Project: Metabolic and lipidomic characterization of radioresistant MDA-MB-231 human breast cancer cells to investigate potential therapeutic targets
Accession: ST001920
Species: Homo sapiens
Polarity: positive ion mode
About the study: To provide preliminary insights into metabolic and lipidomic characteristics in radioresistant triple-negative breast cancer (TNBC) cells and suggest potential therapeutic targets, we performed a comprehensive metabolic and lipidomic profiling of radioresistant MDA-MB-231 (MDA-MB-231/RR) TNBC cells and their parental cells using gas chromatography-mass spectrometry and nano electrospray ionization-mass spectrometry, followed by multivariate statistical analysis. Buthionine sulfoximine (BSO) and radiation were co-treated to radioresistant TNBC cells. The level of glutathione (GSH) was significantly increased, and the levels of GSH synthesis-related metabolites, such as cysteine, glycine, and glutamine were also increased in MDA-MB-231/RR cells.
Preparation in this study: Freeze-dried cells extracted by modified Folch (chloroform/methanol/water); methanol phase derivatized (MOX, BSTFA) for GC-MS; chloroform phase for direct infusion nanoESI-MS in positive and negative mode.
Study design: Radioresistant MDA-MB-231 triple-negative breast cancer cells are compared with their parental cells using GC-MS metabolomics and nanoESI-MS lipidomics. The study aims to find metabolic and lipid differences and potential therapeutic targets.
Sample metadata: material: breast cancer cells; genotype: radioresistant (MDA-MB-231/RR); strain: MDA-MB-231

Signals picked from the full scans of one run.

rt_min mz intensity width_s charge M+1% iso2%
0.01 733.8 2.2e4 1 - - -
0.02 687.0 2.0e4 4 - - -
0.02 564.1 3.3e4 4 - - -
0.02 1168.2 2.2e4 5 - - -
0.03 610.0 3.3e4 1 - - -
0.03 816.0 2.9e4 7 - - -
0.03 766.5 2.7e4 2 - - -
0.03 1015.5 2.1e4 4 - - -
0.03 1008.9 3.8e4 3 - - -
0.03 825.8 3.0e4 2 - - -
0.03 730.6 2.8e4 1 - - -
0.03 617.0 2.3e4 2 - - -
0.03 606.5 2.3e4 6 - - -
0.03 824.2 2.2e4 7 - - -
0.03 608.6 3.7e4 4 - - -
0.03 594.2 3.4e4 2 - - -
0.03 1035.4 3.2e4 2 - - -
0.03 746.6 3.0e4 2 - - -
0.03 814.6 2.9e4 3 - - -
0.03 928.7 2.3e4 1 - - -
0.03 537.2 2.3e4 1 - - -
0.03 797.9 2.2e4 5 - - -
0.03 1034.4 3.0e4 2 - - -
0.03 799.6 2.8e4 3 - - -
0.03 985.7 2.6e4 2 - - -
0.03 594.3 4.3e4 3 - - -
0.03 762.4 4.0e4 4 1 34 -
0.03 758.0 2.4e4 5 - - -
0.03 1042.6 2.4e4 1 - - -
0.03 776.8 2.2e4 3 - - -
0.03 531.7 2.2e4 3 - - -
0.04 785.7 4.0e4 6 - - -
0.04 627.3 3.1e4 6 - - -
0.04 564.9 2.3e4 5 - - -
0.04 703.8 2.1e4 3 - - -
0.04 763.5 2.1e4 3 - - -
0.04 607.3 2.6e4 13 - - -
0.04 523.2 2.0e4 3 - - -
0.04 1027.2 3.0e4 1 - - -
0.04 778.1 2.5e4 5 - - -
0.04 1045.4 2.4e4 1 - - -
0.04 592.3 2.9e4 5 - - -
0.04 1070.6 2.4e4 2 1 60 -
0.04 986.3 2.4e4 6 - - -
0.04 628.3 2.3e4 3 - - -
0.04 591.6 2.2e4 2 - - -
0.04 676.1 2.0e4 6 - - -
0.04 720.6 3.6e4 1 - - -
0.04 590.5 2.4e4 3 - - -
0.04 1039.8 2.1e4 7 - - -
0.05 1042.4 2.5e4 1 1 49 -
0.05 596.8 2.3e4 4 - - -
0.05 504.6 2.3e4 5 - - -
0.05 797.2 2.2e4 8 - - -
0.05 806.5 2.2e4 1 - - -
0.05 849.2 2.1e4 2 - - -
0.05 687.3 2.1e4 2 1 68 -
0.05 577.7 4.2e4 7 - - -
0.05 562.7 3.4e4 2 - - -
0.05 1025.9 2.0e4 4 - - -
0.05 821.3 2.6e4 4 - - -
0.05 597.3 2.2e4 1 - - -
0.05 758.4 3.6e4 6 - - -
0.05 522.5 3.0e4 5 - - -
0.05 623.8 2.3e4 6 - - -
0.05 592.0 2.3e4 5 - - -
0.05 748.3 2.1e4 2 - - -
0.05 772.6 2.0e4 5 - - -
0.05 1036.9 2.2e4 4 - - -
0.06 821.9 2.5e4 3 - - -
0.06 808.4 2.7e4 2 - - -
0.06 796.4 2.4e4 2 - - -
0.06 718.6 2.1e4 8 - - -
0.06 829.3 2.0e4 5 - - -
0.06 732.5 4.1e4 1 - - -
0.06 578.8 4.2e4 5 - - -
0.06 811.6 2.4e4 5 - - -
0.06 1040.2 2.0e4 2 - - -
0.06 812.4 2.9e4 8 - - -
0.06 680.1 2.2e4 5 - - -
0.07 799.9 3.3e4 4 - - -
0.07 684.1 3.2e4 6 - - -
0.07 895.0 2.5e4 3 - - -
0.07 719.7 2.2e4 3 - - -
0.07 791.3 2.0e4 4 - - -
0.07 594.3 4.3e4 5 - - -
0.07 562.9 3.6e4 2 - - -
0.07 532.1 4.0e4 4 - - -
0.07 600.8 2.7e4 7 - - -
0.07 685.2 2.2e4 4 - - -
0.07 823.5 2.1e4 3 - - -
0.07 987.8 2.0e4 1 - - -
0.07 790.9 2.2e4 3 - - -
0.08 640.4 2.2e4 8 - - -
0.08 794.4 2.1e4 2 - - -
0.08 586.3 2.1e4 5 - - -
0.08 809.5 2.0e4 1 - - -
0.08 895.2 2.3e4 1 - - -
0.08 1033.0 2.1e4 9 - - -
0.08 1034.9 2.0e4 4 - - -
0.08 611.5 3.1e4 1 - - -
0.08 831.1 2.4e4 4 - - -
0.08 628.3 2.0e4 2 - - -
0.08 789.4 3.9e4 2 - - -
0.08 706.5 2.8e4 6 - - -
0.08 813.6 2.2e4 6 - - -
0.09 595.4 3.8e4 2 - - -
0.09 810.7 3.2e4 4 - - -
0.09 564.2 3.1e4 6 - - -
0.09 782.6 3.0e4 7 - - -
0.09 577.2 2.8e4 1 - - -
0.09 822.3 2.7e4 1 - - -
0.09 627.0 2.6e4 2 - - -
0.09 897.1 2.4e4 1 - - -
0.09 1168.1 2.3e4 1 1 69 -
0.09 523.4 2.1e4 4 - - -
0.09 744.5 2.0e4 4 - - -
0.09 733.5 2.8e4 5 - - -
0.09 746.5 2.8e4 3 - - -
0.09 615.1 2.6e4 3 - - -
0.09 734.6 2.5e4 5 - - -
0.09 484.9 2.5e4 8 - - -
0.09 624.4 2.2e4 4 - - -
0.09 911.7 2.2e4 2 - - -
0.09 590.4 2.2e4 2 - - -
0.09 580.0 2.5e4 2 - - -
0.09 1042.1 2.3e4 3 - - -
0.09 639.1 2.1e4 9 - - -
0.10 781.2 2.4e4 1 - - -
0.10 822.3 2.3e4 10 1 77 -
0.10 814.4 2.2e4 4 - - -
0.10 1035.7 3.2e4 9 - - -
0.10 985.2 3.1e4 5 1 96 -
0.10 1008.7 2.7e4 7 - - -
0.10 797.5 2.4e4 6 - - -
0.10 522.9 2.4e4 5 - - -
0.10 783.6 2.2e4 8 - - -
0.10 809.4 2.2e4 7 - - -
0.10 975.2 2.0e4 3 - - -
0.10 1037.7 2.9e4 3 1 60 -
0.10 1037.5 2.4e4 4 - - -
0.10 735.6 2.4e4 5 - - -
0.10 522.2 2.1e4 14 - - -
0.10 773.7 2.1e4 3 - - -
0.10 784.1 2.1e4 1 - - -
0.10 612.9 2.8e4 6 - - -
0.10 633.0 2.2e4 8 - - -
0.10 641.3 2.1e4 2 - - -
0.10 826.1 2.1e4 5 - - -
0.10 828.3 2.1e4 1 1 66 -
0.10 818.0 3.6e4 7 - - -
0.11 608.0 3.0e4 7 - - -
0.11 812.9 2.4e4 3 - - -
0.11 630.6 2.2e4 2 - - -
0.11 768.7 2.2e4 2 - - -
0.11 1033.2 2.0e4 3 - - -
0.11 810.6 2.7e4 1 - - -
0.11 608.4 3.3e4 5 - - -
0.11 985.5 3.1e4 6 - - -
0.11 601.0 2.2e4 1 - - -
0.11 784.9 4.1e4 5 - - -
0.11 606.5 2.2e4 4 - - -
0.11 763.0 2.1e4 4 - - -
0.12 1169.1 2.1e4 3 - - -
0.12 576.5 3.0e4 3 - - -
0.12 774.2 2.4e4 4 - - -
0.12 832.8 2.1e4 1 - - -
0.12 688.2 2.0e4 4 - - -
0.12 830.6 2.0e4 2 - - -
0.12 594.0 3.4e4 12 - - -
0.12 563.3 3.1e4 1 - - -
0.12 585.1 2.6e4 6 - - -
0.12 720.0 2.4e4 2 - - -
0.12 744.4 2.3e4 5 - - -
0.12 565.2 2.2e4 9 - - -
0.12 793.2 2.2e4 3 - - -
0.12 579.1 4.1e4 4 - - -
0.12 576.4 3.4e4 7 - - -
0.12 641.0 2.3e4 6 - - -
0.12 1033.8 2.1e4 2 - - -
0.13 805.1 3.5e4 7 1 70 -
0.13 784.4 3.3e4 2 - - -
0.13 746.5 3.3e4 8 - - -
0.13 532.4 2.9e4 1 - - -
0.13 576.0 2.9e4 3 - - -
0.13 817.7 3.2e4 4 - - -
0.13 757.9 2.7e4 4 - - -
0.13 734.5 2.6e4 1 - - -
0.13 607.6 2.6e4 5 - - -
0.13 643.0 2.3e4 3 - - -
0.13 562.4 2.2e4 3 - - -
0.13 575.5 2.1e4 10 - - -
0.13 735.5 2.1e4 2 1 64 -
0.13 762.5 4.0e4 2 1 37 -
0.13 721.2 2.9e4 1 - - -
0.13 895.2 2.7e4 4 - - -
0.13 773.5 2.2e4 9 - - -
0.13 591.1 2.1e4 2 - - -
0.13 1034.4 2.0e4 1 - - -
0.13 611.8 3.5e4 7 - - -
0.13 776.2 2.9e4 6 - - -
0.13 986.4 2.6e4 4 - - -
0.13 821.0 3.0e4 9 - - -
0.13 783.7 2.5e4 5 - - -
0.13 784.1 2.5e4 2 - - -
0.13 704.5 2.4e4 9 - - -
0.13 780.6 2.1e4 8 - - -
0.13 1015.2 2.1e4 9 - - -
0.13 639.1 2.1e4 9 - - -
0.13 586.0 2.0e4 14 - - -
0.13 599.0 2.0e4 1 - - -
0.14 800.0 3.8e4 3 - - -
0.14 721.4 2.6e4 6 - - -
0.14 813.2 2.5e4 6 - - -
0.14 504.6 2.5e4 4 - - -
0.14 776.5 2.3e4 6 - - -
0.14 596.9 2.0e4 8 - - -
0.14 686.6 2.3e4 5 - - -
0.14 814.0 2.2e4 1 - - -
0.14 1037.1 2.1e4 3 - - -
0.14 611.9 3.1e4 6 - - -
0.14 831.6 2.5e4 7 - - -
0.14 687.0 2.5e4 8 - - -
0.14 766.3 2.1e4 3 - - -
0.14 792.1 2.1e4 5 - - -
0.14 834.3 2.6e4 12 - - -
0.14 522.7 2.2e4 3 - - -
0.14 944.9 2.1e4 3 - - -
0.14 817.2 4.3e4 9 - - -
0.14 733.3 3.3e4 6 - - -
0.14 734.5 2.9e4 3 - - -
0.14 613.0 2.7e4 2 - - -
0.14 1168.4 2.2e4 7 - - -
0.14 685.1 2.1e4 6 - - -
0.15 720.4 4.2e4 5 - - -
0.15 616.7 2.6e4 11 - - -
0.15 772.4 2.2e4 3 - - -
0.15 703.5 2.6e4 8 - - -
0.15 1034.6 2.5e4 3 - - -
0.15 985.1 2.5e4 3 - - -
0.15 811.3 2.0e4 1 - - -
0.15 785.3 3.7e4 7 - - -
0.15 720.8 3.2e4 2 - - -
0.15 718.4 2.7e4 4 - - -
0.15 798.2 2.7e4 2 - - -
0.15 799.5 2.4e4 3 - - -
0.15 687.7 2.0e4 4 - - -
0.15 828.8 2.0e4 13 1 74 -
0.15 623.7 3.2e4 3 - - -
0.15 1169.1 2.7e4 2 1 62 -
0.15 814.5 2.7e4 7 - - -
0.15 485.0 2.2e4 8 - - -
0.15 817.4 4.0e4 10 - - -
0.15 686.1 2.4e4 9 - - -
0.15 825.3 2.3e4 8 - - -
0.15 748.2 2.2e4 12 - - -
0.15 809.1 2.0e4 2 - - -
0.16 578.0 3.1e4 7 - - -
0.16 823.3 2.5e4 2 - - -
0.16 795.2 2.0e4 3 - - -
0.16 762.1 3.9e4 2 - - -
0.16 834.0 3.1e4 8 - - -
0.16 985.1 3.6e4 2 - - -
0.16 508.5 3.5e4 2 - - -
0.16 833.0 2.8e4 3 - - -
0.16 783.8 2.4e4 1 - - -
0.16 824.5 2.3e4 3 - - -
0.16 580.1 2.2e4 2 - - -
0.16 622.8 2.1e4 2 - - -
0.16 1042.9 2.0e4 4 - - -
0.16 625.4 2.8e4 5 - - -
0.17 733.5 3.4e4 5 - - -
0.17 795.5 2.9e4 4 - - -
0.17 772.7 2.7e4 7 - - -
0.17 1040.4 2.3e4 1 - - -
0.17 1034.3 2.2e4 2 - - -
0.17 823.8 2.1e4 1 - - -
0.17 628.9 2.0e4 6 - - -
0.17 835.0 2.9e4 9 1 63 -
0.17 704.5 2.3e4 10 - - -
0.17 611.1 4.3e4 5 - - -
0.17 759.4 3.4e4 9 - - -
0.17 576.1 2.9e4 5 - - -
0.17 774.7 2.9e4 12 - - -
0.17 640.9 2.6e4 11 - - -
0.17 564.0 2.6e4 3 - - -
0.17 598.8 2.6e4 6 - - -
0.17 797.0 2.4e4 3 - - -
0.17 780.3 2.0e4 2 - - -
0.17 1009.3 4.4e4 7 - - -
0.17 610.4 4.0e4 3 - - -
0.17 592.4 3.3e4 11 - - -
0.17 585.1 3.2e4 14 - - -
0.17 808.6 2.6e4 2 - - -
0.17 812.9 2.2e4 2 - - -
0.17 522.7 2.2e4 2 - - -
0.17 792.4 2.0e4 3 - - -
0.17 609.3 4.4e4 5 - - -
0.17 578.3 4.3e4 3 - - -
0.17 985.3 3.1e4 7 - - -
0.17 606.9 2.8e4 10 - - -
0.17 734.8 2.2e4 2 - - -
0.17 769.4 2.2e4 6 - - -
0.17 766.3 2.1e4 7 - - -
0.18 578.5 4.3e4 7 - - -
0.18 626.9 3.4e4 7 - - -
0.18 623.5 2.5e4 2 - - -
0.18 624.9 3.2e4 12 - - -
0.18 762.3 2.9e4 2 - - -
0.18 798.7 2.9e4 9 - - -
0.18 600.8 2.3e4 4 - - -
0.18 504.6 2.2e4 5 - - -
0.18 639.6 2.1e4 3 - - -
0.18 1054.2 2.0e4 1 - - -
0.18 1033.2 2.0e4 2 - - -
0.18 805.3 2.9e4 3 - - -
0.18 641.3 2.5e4 3 - - -
0.18 796.6 2.4e4 3 - - -
0.18 684.1 2.4e4 5 - - -
0.18 799.8 3.3e4 6 - - -
0.18 834.8 2.6e4 6 - - -
0.18 615.1 2.6e4 7 - - -
0.18 747.4 2.6e4 4 - - -
0.18 676.3 2.0e4 7 - - -
0.18 630.7 2.0e4 5 - - -
0.18 818.1 4.1e4 3 - - -
0.18 592.2 2.6e4 1 - - -
0.18 822.8 2.6e4 8 - - -
0.18 640.7 2.4e4 3 - - -
0.18 616.9 2.1e4 3 - - -
0.18 564.0 2.0e4 2 - - -
0.19 774.6 2.8e4 11 - - -
0.19 702.4 2.6e4 3 1 68 -
0.19 784.7 4.1e4 12 - - -
0.19 1014.6 3.7e4 3 1 51 -
0.19 595.9 3.2e4 10 - - -
0.19 718.5 2.5e4 4 - - -
0.19 1168.5 2.3e4 1 - - -
0.19 805.7 2.3e4 4 - - -
0.19 830.8 2.2e4 6 - - -
0.19 821.7 2.0e4 2 - - -
0.19 775.1 3.6e4 7 - - -
0.19 1057.9 2.2e4 2 - - -
0.19 623.6 2.1e4 8 - - -
0.19 897.5 2.0e4 1 - - -
0.19 824.1 2.0e4 0 - - -
0.19 735.5 2.0e4 6 - - -
0.19 821.1 3.3e4 9 - - -
0.19 822.5 3.0e4 2 1 74 -
0.19 768.5 2.5e4 8 - - -
0.19 836.8 2.2e4 5 - - -
0.19 811.8 2.1e4 2 - - -
0.19 1071.8 2.0e4 2 - - -
0.19 1168.4 2.4e4 6 - - -
0.20 816.9 3.1e4 1 - - -
0.20 782.5 2.9e4 6 - - -
0.20 615.0 2.5e4 5 - - -
0.20 676.4 2.3e4 5 - - -
0.20 1010.2 4.1e4 2 - - -
0.20 768.3 3.3e4 6 - - -
0.20 677.1 3.0e4 2 - - -
0.20 576.3 3.5e4 2 - - -
0.20 625.1 3.1e4 10 - - -
0.20 834.1 2.7e4 7 - - -
0.20 847.2 2.2e4 1 - - -
0.20 812.5 2.2e4 8 - - -
0.20 747.4 2.1e4 12 - - -
0.20 594.1 3.7e4 1 - - -
0.20 595.7 2.8e4 2 - - -
0.20 1169.4 2.7e4 8 - - -
0.20 684.2 2.4e4 7 - - -
0.20 734.3 2.4e4 2 - - -
0.20 522.4 2.4e4 6 - - -
0.20 797.4 2.2e4 4 - - -
0.20 810.4 2.1e4 4 - - -
0.20 987.6 2.1e4 4 - - -
0.20 720.6 3.8e4 1 - - -
0.20 798.3 2.5e4 6 - - -
0.20 624.4 2.3e4 2 - - -
0.20 1039.3 2.2e4 4 1 88 -
0.21 577.9 4.0e4 7 - - -
0.21 816.3 3.7e4 11 - - -
0.21 814.9 3.6e4 10 1 79 -
0.21 791.2 3.0e4 9 1 79 -
0.21 706.5 2.8e4 4 - - -
0.21 734.5 2.7e4 4 - - -
0.21 565.0 2.6e4 10 - - -
0.21 612.4 2.1e4 1 - - -
0.21 580.7 2.1e4 5 - - -
0.21 826.2 2.4e4 9 - - -
0.21 823.4 2.4e4 1 - - -
0.21 752.4 2.4e4 2 - - -
0.21 835.7 2.2e4 2 - - -
0.21 523.1 2.3e4 3 - - -
0.21 744.6 2.1e4 4 - - -
0.21 746.6 3.3e4 2 - - -
0.21 564.2 3.2e4 6 - - -
0.21 782.6 3.1e4 3 - - -
0.21 813.6 2.5e4 8 - - -
0.21 895.7 3.6e4 8 - - -
